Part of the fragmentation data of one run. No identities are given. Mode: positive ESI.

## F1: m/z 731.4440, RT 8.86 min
99.117:3 140.068:4 167.066:3 177.107:4 227.132:6 297.275:8 298.289:6 299.281:3 311.141:4 325.195:6 365.143:6 375.254:4 417.189:3 475.270:4 527.328:3 729.422:5 729.482:7 731.442:100

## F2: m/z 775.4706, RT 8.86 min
99.043:7 128.150:7 133.086:11 233.130:7 289.170:7 315.276:7 337.107:20 338.110:11 365.137:27 366.300:7 430.293:9 463.333:8 705.372:11 759.451:9 772.509:11 773.490:8 773.567:12 775.471:100

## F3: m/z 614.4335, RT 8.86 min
125.104:2 133.087:2 146.103:2 170.990:2 177.109:3 255.212:2 263.132:2 285.025:2 316.157:2 317.173:2 337.099:6 339.107:2 348.255:2 371.230:2 377.119:2 415.251:2 500.381:2 614.433:100

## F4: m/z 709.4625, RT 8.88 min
279.062:11 285.222:9 295.221:8 323.082:11 337.101:19 357.260:13 365.134:90 366.130:19 366.164:8 383.240:8 401.292:14 463.248:8 481.252:6 706.273:7 706.395:8 707.388:27 707.478:17 709.461:100

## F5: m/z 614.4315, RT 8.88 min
122.109:4 155.035:3 169.025:5 189.113:4 221.115:3 233.078:3 256.130:3 259.028:3 270.146:3 279.193:4 315.156:4 317.169:8 337.102:13 396.374:5 599.421:4 612.373:3 612.873:4 614.431:100

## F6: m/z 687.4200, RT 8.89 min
95.085:3 111.115:3 115.077:6 133.080:5 138.094:3 149.134:3 171.063:4 235.057:3 265.135:3 273.189:4 335.218:4 389.165:5 449.181:3 486.348:3 526.429:3 685.431:6 685.472:9 687.420:100

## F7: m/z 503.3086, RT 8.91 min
123.118:12 157.085:10 157.123:13 175.097:10 186.980:14 209.119:11 243.038:68 271.107:19 273.125:10 315.132:11 317.111:21 355.156:14 373.174:78 374.175:14 429.234:55 430.235:18 501.377:12 503.312:100

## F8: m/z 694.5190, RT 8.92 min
117.090:76 175.133:100 186.122:17 215.144:13 233.174:74 244.166:12 291.216:17 309.276:67 337.102:19 338.108:13 349.255:25 367.270:11 407.298:23 447.294:13 505.326:14 523.371:16 680.456:12 686.512:15

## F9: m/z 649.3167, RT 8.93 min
221.000:3 223.021:3 239.015:4 249.008:3 267.014:6 295.006:4 309.277:34 313.017:6 331.035:7 337.103:100 338.108:20 447.192:6 549.276:5 575.245:3 593.251:7 595.268:5 646.470:4 649.320:59

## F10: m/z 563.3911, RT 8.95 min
163.098:4 165.088:10 207.099:17 207.135:100 228.174:4 249.146:9 251.124:22 261.111:9 261.160:4 267.156:12 309.277:98 310.281:21 325.199:10 337.236:5 411.363:8 412.379:5 561.278:5 563.390:15

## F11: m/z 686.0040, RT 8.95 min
115.077:44 117.093:100 157.121:29 166.132:24 175.133:97 233.173:100 233.216:30 291.215:51 349.059:30 349.256:25 445.234:24 447.294:35 495.253:24 509.405:29 526.444:31 563.375:24 651.468:26 684.360:25

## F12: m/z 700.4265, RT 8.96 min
117.092:26 175.130:28 233.169:17 275.055:18 277.071:18 303.050:16 321.059:31 349.054:100 351.063:22 367.064:48 369.076:17 389.243:25 423.126:52 447.289:32 479.191:21 505.335:21 563.371:34 679.462:16

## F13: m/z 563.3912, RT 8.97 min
125.065:6 165.087:13 207.097:46 207.134:100 208.135:6 235.128:7 249.148:21 251.123:30 267.157:8 309.279:61 310.285:10 325.195:15 339.140:7 395.246:7 411.361:6 561.343:9 561.395:10 563.384:18

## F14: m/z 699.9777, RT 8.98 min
117.091:40 175.133:51 215.146:20 233.174:43 291.218:27 313.198:24 331.206:20 349.054:20 367.063:46 369.079:28 423.126:60 425.142:21 447.297:38 479.186:43 505.329:36 553.264:21 621.419:19 699.979:100

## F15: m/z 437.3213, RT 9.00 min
81.070:9 107.085:7 109.104:10 121.065:9 123.042:10 123.113:7 147.068:8 175.146:15 181.084:8 198.108:8 202.163:8 229.193:15 259.215:7 273.177:10 311.284:10 339.217:7 421.350:8 437.319:100

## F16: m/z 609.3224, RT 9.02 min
149.130:8 173.131:11 309.276:40 310.284:11 327.225:100 328.228:28 349.123:9 395.365:19 413.374:12 479.262:42 497.202:11 507.256:21 525.277:8 553.256:17 554.264:9 555.255:8 607.350:11 609.318:89

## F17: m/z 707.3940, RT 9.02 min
119.087:4 127.150:4 195.119:6 277.216:7 279.052:5 323.291:7 337.104:10 351.069:7 365.134:42 366.138:12 377.326:7 425.129:4 577.263:6 635.327:5 651.331:9 705.382:60 705.469:8 707.396:100

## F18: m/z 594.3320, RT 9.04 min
157.122:6 391.207:12 407.133:5 419.205:9 420.199:5 425.209:10 437.222:7 463.190:12 464.201:9 481.206:18 482.207:6 491.252:6 537.263:100 538.263:15 539.275:7 591.321:7 591.433:5 594.332:92

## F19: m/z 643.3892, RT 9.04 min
163.078:7 177.111:7 249.005:17 265.036:7 267.016:30 268.012:7 285.021:13 295.009:8 313.017:26 314.020:8 337.107:13 338.105:6 341.080:7 365.134:12 369.070:6 397.148:8 641.468:9 643.393:100

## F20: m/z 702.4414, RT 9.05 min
141.164:16 279.089:9 303.048:10 305.066:34 321.061:18 349.053:32 351.069:100 352.071:20 365.134:13 367.065:33 369.081:30 423.123:15 425.149:12 649.312:9 687.474:15 699.467:69 699.974:33 700.467:11

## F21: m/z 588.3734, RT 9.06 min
153.016:6 165.019:13 177.114:4 181.015:6 209.007:65 227.017:5 237.003:100 238.003:14 239.002:4 255.013:79 256.016:8 261.139:4 285.057:4 305.249:6 311.073:7 357.262:4 444.349:4 586.421:6

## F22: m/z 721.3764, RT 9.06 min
163.076:5 164.920:6 167.110:5 267.157:5 291.223:5 337.102:8 338.105:6 357.252:7 365.136:8 483.385:5 591.234:5 621.328:7 665.320:14 677.377:5 718.461:7 719.448:8 719.529:10 721.375:100

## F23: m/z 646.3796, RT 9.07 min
223.020:11 249.001:28 267.014:100 268.015:16 285.022:32 295.010:9 311.011:9 313.015:44 337.103:17 341.087:10 365.137:28 366.141:15 369.085:21 397.152:9 453.208:8 643.388:57 643.468:19 644.391:28

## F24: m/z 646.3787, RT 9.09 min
95.084:9 199.021:12 227.129:12 247.988:12 263.089:10 265.001:21 267.011:38 277.095:12 292.993:12 311.003:29 313.017:14 329.009:10 447.201:13 643.349:19 643.396:100 643.480:27 644.397:51 644.473:11

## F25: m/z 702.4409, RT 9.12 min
97.104:23 233.176:15 305.066:32 321.056:27 322.061:19 333.064:15 337.101:18 349.057:20 351.067:100 351.115:14 352.071:16 367.066:47 369.077:40 680.483:15 698.978:31 699.473:70 699.979:21 700.447:29

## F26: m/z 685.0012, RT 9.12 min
117.090:78 125.096:72 183.209:100 233.177:55 351.074:64 367.053:72 397.215:59 445.277:59 465.341:65 483.356:55 509.413:71 510.408:92 549.320:63 553.426:57 571.399:60 681.453:70 682.545:59 683.439:85

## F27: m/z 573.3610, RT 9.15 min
139.041:4 165.018:12 167.033:7 171.028:5 183.029:18 193.012:4 211.021:22 239.016:29 240.016:3 257.029:100 258.033:15 261.108:5 275.040:5 313.088:5 337.102:6 571.347:3 571.402:3 573.359:3

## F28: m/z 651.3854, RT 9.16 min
133.087:5 204.989:8 207.006:19 232.981:11 250.994:6 263.064:11 278.990:100 279.993:17 296.998:17 325.205:6 335.053:19 337.104:66 338.107:24 353.065:5 409.135:9 465.176:5 521.250:6 649.394:6

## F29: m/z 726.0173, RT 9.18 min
117.092:47 157.122:22 175.132:83 186.124:21 215.146:23 233.173:100 291.215:54 309.223:19 360.250:15 389.249:32 407.299:25 447.293:27 505.333:27 523.384:16 563.376:23 621.423:17 723.483:14 726.021:20

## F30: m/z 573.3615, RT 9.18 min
139.037:10 169.013:10 171.028:65 172.029:5 183.028:25 197.012:7 199.024:5 209.009:9 211.022:11 212.030:7 227.091:12 237.002:6 239.015:17 243.012:14 257.029:100 258.034:9 337.108:6 571.404:5

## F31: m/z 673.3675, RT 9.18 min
157.122:4 177.055:4 197.115:5 251.123:5 253.138:4 277.068:4 279.125:12 323.076:4 351.144:4 407.202:60 408.208:13 487.170:10 499.240:6 543.235:8 544.227:6 599.304:5 617.308:17 673.366:100

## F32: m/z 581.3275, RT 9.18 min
131.072:3 153.022:3 171.031:6 305.132:16 306.138:7 337.109:6 405.183:7 407.203:11 408.206:9 415.240:4 425.218:5 451.197:6 479.259:15 481.276:5 525.267:6 579.419:4 579.452:3 581.329:100

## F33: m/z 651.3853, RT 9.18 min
199.025:5 207.001:13 211.090:5 232.986:18 250.996:15 263.066:7 269.003:4 278.987:100 279.994:19 297.001:36 313.059:4 335.050:12 337.104:47 338.103:11 345.112:5 353.061:16 409.121:11 649.442:4

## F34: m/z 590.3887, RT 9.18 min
139.038:3 165.017:5 167.034:6 183.030:14 190.998:5 209.008:30 211.023:13 227.017:5 237.002:31 239.019:14 255.012:27 256.019:4 257.029:100 258.031:12 265.078:3 463.190:4 481.203:4 537.270:15

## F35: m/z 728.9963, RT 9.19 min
117.091:27 175.132:29 177.116:11 186.123:39 215.142:14 233.174:32 273.180:16 291.216:17 389.250:29 447.290:30 505.330:16 563.371:10 621.409:16 679.460:12 726.016:19 726.471:21 726.520:18 728.997:100

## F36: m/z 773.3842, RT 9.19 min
133.083:4 251.038:4 262.992:4 275.163:5 280.228:4 295.192:4 337.105:4 425.217:5 431.105:6 443.179:4 457.314:5 472.182:5 499.248:4 671.303:4 699.295:4 769.588:5 771.475:4 773.383:100

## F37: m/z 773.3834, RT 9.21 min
180.988:7 196.141:6 197.142:7 205.124:7 223.136:6 262.999:8 292.232:7 327.234:8 361.142:7 431.108:9 457.256:7 487.172:16 655.460:7 673.320:7 717.335:10 718.315:12 771.469:10 773.384:100

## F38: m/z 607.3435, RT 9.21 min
121.099:5 193.121:6 211.134:5 253.000:6 255.088:6 255.237:5 271.022:5 275.161:8 317.184:7 375.225:7 495.226:12 509.263:5 551.277:28 553.255:11 604.390:7 605.328:21 605.397:6 607.340:100

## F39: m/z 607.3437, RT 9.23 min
153.015:17 163.082:8 171.030:9 198.144:9 211.175:8 244.018:11 272.011:11 399.303:8 405.187:10 479.266:21 495.220:8 497.195:8 507.261:9 549.267:9 551.277:24 605.327:43 605.405:16 607.341:100

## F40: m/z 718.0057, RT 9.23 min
115.078:18 117.091:41 157.124:18 173.117:24 175.130:74 186.126:16 233.176:33 291.219:16 309.221:18 350.257:18 381.189:16 425.310:20 505.344:16 542.456:27 556.451:100 557.459:35 564.379:16 715.477:26

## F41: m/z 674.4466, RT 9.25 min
219.025:12 231.065:12 277.067:45 279.120:13 295.078:16 305.063:100 306.067:14 323.075:97 333.131:23 334.132:18 351.143:12 352.150:12 379.137:76 380.134:13 397.146:20 407.203:43 408.204:20 435.201:14

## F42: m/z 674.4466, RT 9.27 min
177.054:17 223.059:25 277.073:33 278.078:22 279.121:21 281.027:21 295.081:41 305.066:100 306.068:17 323.072:81 324.083:26 333.138:28 365.132:23 379.134:57 407.203:61 435.201:61 509.272:31 672.522:19

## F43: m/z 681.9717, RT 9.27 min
157.119:4 203.127:6 215.018:5 245.133:4 261.172:5 271.082:7 281.132:3 289.089:11 327.139:5 337.104:9 341.156:4 345.156:12 365.129:17 366.137:6 401.217:12 457.277:12 679.400:100 680.404:35

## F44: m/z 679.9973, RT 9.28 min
87.045:9 175.130:16 201.116:8 203.130:23 215.017:10 261.167:10 279.184:8 319.208:8 337.105:61 338.105:10 365.134:100 366.138:16 623.328:7 662.603:7 676.458:14 677.381:47 677.522:10 678.384:10

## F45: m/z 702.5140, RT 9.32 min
115.072:18 227.128:14 233.179:11 251.189:11 291.221:14 340.259:9 369.088:13 416.816:9 423.126:9 425.122:9 451.197:13 463.283:12 540.462:100 541.459:39 542.438:8 699.438:12 700.445:15 702.520:31

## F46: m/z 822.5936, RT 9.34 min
157.122:11 179.107:9 197.115:15 215.126:89 216.134:11 234.176:9 259.146:16 303.183:12 309.278:100 310.280:33 347.206:10 505.331:16 567.420:19 761.509:12 819.498:13 820.500:9 820.628:11 822.583:15

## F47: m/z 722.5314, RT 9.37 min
115.076:70 117.088:51 173.119:22 175.132:44 185.116:42 233.175:73 291.214:32 325.206:47 347.237:40 349.252:23 371.234:23 407.302:29 445.274:29 483.353:28 503.316:26 556.409:23 585.406:100 586.422:44

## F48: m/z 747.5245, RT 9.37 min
117.093:10 133.090:18 135.095:9 184.074:10 204.149:9 207.101:13 240.144:9 421.260:9 445.223:10 447.284:12 469.380:8 507.331:12 621.427:9 670.459:8 745.392:44 745.465:20 745.538:34 747.528:100

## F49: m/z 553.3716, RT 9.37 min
139.112:7 175.145:11 181.079:7 183.210:8 223.051:7 235.165:6 249.071:8 277.077:10 297.273:7 305.132:20 355.069:6 399.312:31 449.247:6 470.355:6 491.341:8 517.405:7 551.634:12 553.369:100

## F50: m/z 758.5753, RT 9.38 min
111.080:25 117.092:25 175.128:35 197.121:24 231.208:30 233.175:35 243.217:43 260.235:63 278.247:32 389.253:39 396.355:24 447.288:48 505.342:50 542.491:30 560.508:26 755.424:100 756.438:45 756.562:45

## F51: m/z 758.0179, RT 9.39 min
175.130:21 186.124:38 215.142:19 233.171:23 273.184:24 291.217:17 389.249:22 447.290:29 560.502:43 561.496:17 621.418:16 722.549:29 755.039:16 755.427:21 755.470:15 755.534:28 756.441:20 758.016:100

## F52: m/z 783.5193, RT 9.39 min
89.048:6 125.093:5 145.102:5 178.122:7 279.046:5 294.240:6 331.227:5 365.123:6 585.420:6 586.513:5 588.555:5 780.399:6 780.558:13 781.454:5 781.498:13 781.561:10 781.715:5 783.524:100

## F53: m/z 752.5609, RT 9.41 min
115.076:19 117.091:87 157.121:39 175.132:69 186.121:15 233.176:100 244.163:18 291.217:43 331.222:17 349.259:19 367.271:15 407.298:17 447.295:24 505.337:19 563.370:20 621.424:16 732.548:16 737.501:17

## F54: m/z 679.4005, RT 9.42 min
125.100:9 147.113:7 202.164:7 217.196:8 275.199:11 296.254:7 319.297:7 321.058:31 337.099:18 348.176:8 349.051:10 365.135:42 366.136:17 621.328:10 621.441:7 677.386:26 677.462:15 679.404:100

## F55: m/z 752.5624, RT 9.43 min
115.076:26 117.090:62 157.123:45 175.132:90 186.123:39 215.148:35 233.175:100 244.167:53 262.194:26 291.213:52 349.257:42 367.261:27 389.250:26 407.299:28 447.296:40 505.334:39 679.455:28 737.500:31

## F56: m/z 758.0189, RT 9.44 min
117.092:20 175.134:39 186.123:36 206.140:11 215.146:15 233.175:23 244.166:19 291.212:20 389.255:30 447.291:35 505.332:29 563.374:22 621.413:14 679.462:15 737.502:14 755.539:34 756.043:13 758.019:100

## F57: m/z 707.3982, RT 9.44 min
147.043:4 149.061:6 175.133:7 233.173:4 289.117:4 361.167:8 365.134:5 375.174:4 415.233:4 476.233:8 484.369:4 531.249:3 649.323:6 703.533:6 704.518:3 705.383:100 705.460:9 707.400:28

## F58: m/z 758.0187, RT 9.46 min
117.092:14 157.104:11 175.134:27 215.145:11 233.175:15 244.163:16 273.185:12 302.205:11 313.197:15 389.248:18 447.291:23 448.294:13 505.336:20 563.371:18 621.422:11 755.046:13 755.534:18 758.019:100

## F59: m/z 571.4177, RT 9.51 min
107.085:6 124.998:6 125.060:12 135.046:6 157.106:9 179.105:7 181.108:8 191.105:7 235.051:6 253.145:7 287.145:14 312.298:6 313.303:7 341.243:8 365.141:7 554.448:6 569.446:12 571.419:100

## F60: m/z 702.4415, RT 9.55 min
177.017:3 223.023:18 224.031:3 249.001:23 251.015:4 267.012:13 276.999:8 295.006:100 296.011:15 311.000:4 313.018:72 314.018:10 315.027:5 323.071:6 351.069:3 369.079:20 370.079:3 425.142:11

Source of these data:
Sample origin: Homo sapiens
Acquired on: maXis
Study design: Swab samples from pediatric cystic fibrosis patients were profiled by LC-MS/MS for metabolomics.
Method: maXis LC-MS/MS
Clinical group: pediatric cystic fibrosis
Data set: Pediatric CF samples
Repository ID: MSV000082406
